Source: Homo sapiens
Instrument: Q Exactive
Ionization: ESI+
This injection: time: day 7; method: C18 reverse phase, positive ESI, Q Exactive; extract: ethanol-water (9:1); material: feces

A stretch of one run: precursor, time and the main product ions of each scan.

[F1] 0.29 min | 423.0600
strong (>30%): 365.106 80.948
medium (5-30%): 366.109 244.079 203.053
weak (<5%): 267.045 185.042 96.922 82.945

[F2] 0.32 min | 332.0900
strong (>30%): 314.084 175.045 149.060
medium (5-30%): 315.088 296.074 272.074 252.084 236.053 226.069 211.058 210.074 205.055 191.022 176.046 176.031 149.012 143.031
weak (<5%): 270.093 244.078 241.013 234.074 228.085 191.039 177.042 150.063 118.086 105.034 75.044

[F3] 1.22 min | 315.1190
strong (>30%): 149.060
medium (5-30%): 150.063 105.034

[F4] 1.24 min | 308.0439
strong (>30%): 254.070 236.059 207.033
medium (5-30%): 298.060 286.067 280.048 242.076 237.063 227.165 225.044 209.154 116.002
weak (<5%): 299.063 259.077 255.074 240.080 226.047 208.037 160.028 151.111 140.030 138.034 134.012 119.085 97.991 93.070 87.044 71.050

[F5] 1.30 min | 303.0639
strong (>30%): 254.070 236.059 225.043 207.033
medium (5-30%): 298.059 280.049 260.039 256.050 238.039 237.061 134.012 116.002 97.992 89.023
weak (<5%): 278.050 255.074 216.014 208.035 194.048 160.028 145.086 142.017 136.075 130.018 85.040 85.028 74.097 68.050

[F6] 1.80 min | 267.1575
strong (>30%): 267.157 209.117
medium (5-30%): 249.149 231.140 210.121 207.138 191.107 189.127 171.117 167.107 163.112 149.096 145.101 141.091 133.086 125.060 123.080 121.101 119.085 111.080 109.065 107.085 101.060 99.044 95.086 93.070 89.060 73.029

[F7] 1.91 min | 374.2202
strong (>30%): 189.094 147.047 145.068 95.016
medium (5-30%): 321.173 233.120 191.073 146.070 77.006
weak (<5%): 322.175 190.096 165.058 148.049 121.032 96.015 89.060

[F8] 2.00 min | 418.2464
strong (>30%): 147.047 145.068 95.016 77.006
medium (5-30%): 365.199 235.100 191.074 189.094 165.058 148.049 121.032 89.060
weak (<5%): 366.202 277.147 233.120 190.096 146.070 133.086 117.091 96.015 87.044 73.065

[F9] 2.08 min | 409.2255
strong (>30%): 409.224 147.047 95.016
medium (5-30%): 391.211 191.074 189.094 165.058 148.049 145.068 133.086 121.031 89.060 77.006
weak (<5%): 349.161 167.070 140.068 113.027 111.044 96.015 87.044 73.029 70.066

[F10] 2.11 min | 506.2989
strong (>30%): 147.047 95.016
medium (5-30%): 191.073 189.094 148.049 145.068 121.032 77.006
weak (<5%): 453.251 235.100 192.075 165.058 89.060

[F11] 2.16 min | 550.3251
strong (>30%): 147.047 95.016
medium (5-30%): 235.100 191.073 189.094 165.058 148.049 145.068 121.032 77.006
weak (<5%): 192.076 117.091 96.015 89.060 73.065

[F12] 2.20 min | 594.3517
strong (>30%): 147.047 95.016
medium (5-30%): 235.099 191.073 189.094 165.058 148.049 145.068 121.032 77.006
weak (<5%): 192.075 117.091 96.015 89.060 73.065

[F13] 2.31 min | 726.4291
strong (>30%): 147.047 95.016
medium (5-30%): 235.100 191.073 189.094 165.058 148.049 145.068 121.032 89.060 77.006
weak (<5%): 192.075 133.086 117.091 96.015 87.044 73.065

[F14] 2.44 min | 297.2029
strong (>30%): 279.195 261.185 201.127 193.122 175.112 161.133 157.101 153.091 137.096 135.081 133.101 127.076 125.096 125.060 123.081 121.101 119.086 111.080 109.101 109.065 107.086 105.070 99.081 99.044 95.086 93.070 81.070 71.050

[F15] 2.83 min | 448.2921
strong (>30%): 385.222 333.168 245.138 243.123 227.127 151.075 147.117 145.101 141.091 133.101 125.096 123.081 121.101 109.101 109.065 107.086 99.044 97.101 97.065 95.086 95.049 93.070 85.065 83.049 81.070 71.049 59.061 59.050

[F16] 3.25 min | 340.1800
strong (>30%): 149.060
medium (5-30%): 305.175 157.086 150.063 137.060 113.060 105.034 99.044 85.065
weak (<5%): 287.164 181.062 163.076 153.091 125.096 123.081 109.065 95.086 81.070

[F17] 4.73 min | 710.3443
strong (>30%): 299.061
medium (5-30%): 300.062 281.050 191.073 147.047 133.086 95.016 89.060
weak (<5%): 325.077 323.099 283.030 282.051 225.043 195.050 177.112 145.068 87.044 77.006

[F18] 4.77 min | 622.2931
strong (>30%): 299.061
medium (5-30%): 300.062 281.051 147.047 145.068 133.086 95.016 89.060 77.006
weak (<5%): 325.077 323.098 283.030 282.051 225.043 195.050 191.073 189.094 119.052

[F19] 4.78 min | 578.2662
strong (>30%): 299.061
medium (5-30%): 300.062 281.051 189.094 147.047 145.068 95.016 89.060 77.006
weak (<5%): 325.077 323.099 321.173 283.030 282.051 233.120 225.043 195.051 191.074 133.086 119.052

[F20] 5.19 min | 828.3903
strong (>30%): 355.070 285.009 147.047 91.057 89.060 73.047
medium (5-30%): 356.071 299.061 286.010 268.978 195.050 191.074 177.112 145.068 133.086 119.052 95.016 77.006
weak (<5%): 373.081 235.100 221.066 207.104 189.094 163.079 117.091 93.037 87.044 75.026

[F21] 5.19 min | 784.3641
strong (>30%): 356.071 355.070 285.009 147.047 91.057 89.060 73.047
medium (5-30%): 299.061 286.010 268.978 195.050 191.073 189.094 145.068 133.086 119.052 95.016 77.006
weak (<5%): 373.081 225.043 221.066 207.105 177.112 163.079 121.032 93.037 87.044 75.026

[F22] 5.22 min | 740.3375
strong (>30%): 355.070 285.009 147.047 91.057 73.047
medium (5-30%): 356.071 299.061 286.009 268.978 221.066 195.050 191.073 189.094 163.079 145.068 133.086 119.052 95.016 89.060 77.006 75.026
weak (<5%): 373.081 225.043 207.104 193.071 148.048 121.032 93.037

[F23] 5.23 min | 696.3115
strong (>30%): 356.071 355.070 285.009 147.047 91.057 73.047
medium (5-30%): 299.061 286.010 268.978 225.043 221.066 195.050 191.074 189.094 163.079 145.068 133.086 119.052 95.016 89.060 77.006 75.026
weak (<5%): 373.082 235.099 193.071 169.035 121.031 93.037

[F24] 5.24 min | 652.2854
strong (>30%): 355.070 285.009 147.047 145.068 91.057 73.047
medium (5-30%): 356.071 321.173 299.061 286.009 268.978 233.120 225.043 195.050 193.071 191.073 189.094 133.086 119.052 95.016 89.060 77.006 75.026
weak (<5%): 373.080 221.066 169.035 163.079 93.037

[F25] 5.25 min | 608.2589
strong (>30%): 356.071 355.070 285.009 193.071 189.094 147.047 91.057 73.047
medium (5-30%): 299.061 286.009 277.146 268.978 251.131 225.043 195.050 194.072 169.035 163.079 145.068 119.052 95.016 93.037 89.060 77.006 75.026
weak (<5%): 351.166 190.096 151.024

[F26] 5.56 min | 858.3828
strong (>30%): 359.029 147.047 95.016
medium (5-30%): 430.090 429.089 360.030 355.070 225.043 195.051 191.074 189.094 169.035 167.056 165.058 149.045 145.068 133.086 121.032 119.052 91.057 89.060 77.006 73.047
weak (<5%): 341.018 235.100 221.066 148.049 93.037

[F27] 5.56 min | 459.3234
strong (>30%): 459.324
medium (5-30%): 119.086
weak (<5%): 447.350 199.133 135.080

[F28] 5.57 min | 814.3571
strong (>30%): 359.029 147.047 95.016
medium (5-30%): 430.090 429.089 360.029 355.071 225.043 221.066 195.050 191.074 189.094 169.035 167.056 165.058 149.045 145.068 133.086 121.032 119.052 91.057 89.060 77.006 73.047
weak (<5%): 251.059 235.100 184.074 163.079

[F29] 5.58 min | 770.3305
strong (>30%): 359.029 195.050 147.047 145.068 95.016
medium (5-30%): 430.090 429.089 360.029 355.070 341.018 299.061 251.059 235.100 225.043 221.066 193.072 191.073 189.094 169.035 167.056 149.045 121.032 119.052 91.057 89.060 77.006 75.026 73.047

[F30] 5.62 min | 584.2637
strong (>30%): 299.139 286.131
medium (5-30%): 538.542 300.142 299.306 287.134 283.282 282.276 281.295 89.060
weak (<5%): 584.264 566.552 300.308 284.290 271.107 269.103 227.118 211.087 57.071

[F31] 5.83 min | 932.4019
strong (>30%): 299.062 147.047 95.016
medium (5-30%): 300.060 195.051 191.074 189.094 169.035 167.055 165.059 145.068 133.086 121.032 91.057 89.060 77.006
weak (<5%): 415.041 359.028 344.976 235.099 221.066 118.032 117.091 93.037 87.044 73.065 73.047 59.050

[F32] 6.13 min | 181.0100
strong (>30%): 139.988 116.972
medium (5-30%): 164.082 140.996 125.972 98.961
weak (<5%): 148.962 141.066 140.082 139.098 117.981 114.956 57.935

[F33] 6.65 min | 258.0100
strong (>30%): 104.008 87.977
medium (5-30%): 190.020 147.014 105.004 90.977 80.948
weak (<5%): 155.964 148.009 107.060 105.012

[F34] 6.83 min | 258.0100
strong (>30%): 104.008 87.977
medium (5-30%): 190.020 147.014 105.004 90.977 80.948
weak (<5%): 148.010 120.987

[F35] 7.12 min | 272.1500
strong (>30%): 272.150 230.140
medium (5-30%): 232.069 231.144 231.124 162.998 135.003 124.087
weak (<5%): 232.127 214.096 213.114 184.889 149.071 148.087 90.977 64.978

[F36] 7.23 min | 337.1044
strong (>30%): 337.105
medium (5-30%): 158.964 90.977
weak (<5%): 296.148 254.982 226.952 213.113 184.889 172.087 64.978

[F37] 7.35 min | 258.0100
strong (>30%): 104.008 87.977
medium (5-30%): 190.020 147.014 105.004 90.977 80.948
weak (<5%): 155.965 148.009

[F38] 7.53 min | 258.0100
strong (>30%): 104.008 87.977
medium (5-30%): 190.020 148.009 147.014 105.004 90.977 80.948
weak (<5%): 155.964 120.987

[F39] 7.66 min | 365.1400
strong (>30%): 365.136 90.977
medium (5-30%): 159.968 158.964 91.980
weak (<5%): 243.099 239.136 227.955 170.032 162.998 161.019 160.969 143.845 135.131 133.139 92.981 73.029

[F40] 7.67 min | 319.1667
strong (>30%): 319.166
medium (5-30%): 184.889 82.945
weak (<5%): 278.138 252.878 237.112 213.114 182.894 90.977 80.948 64.978

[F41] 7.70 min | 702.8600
strong (>30%): 226.952 158.964 90.977
medium (5-30%): 362.927 184.073
weak (<5%): 430.914 294.938 227.955

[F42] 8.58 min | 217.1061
strong (>30%): 217.105 194.943 177.007 173.081 155.070 149.012
medium (5-30%): 195.018 183.102 176.972 167.023 157.026 131.002 128.950 111.044
weak (<5%): 199.097 129.054 125.096 105.033 104.925 99.045 83.049 56.965

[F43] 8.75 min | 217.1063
strong (>30%): 217.105 194.944 177.007 149.012
medium (5-30%): 199.096 195.017 176.972 173.082 167.023 157.026 155.070 131.002 111.044
weak (<5%): 129.055 64.088 55.055
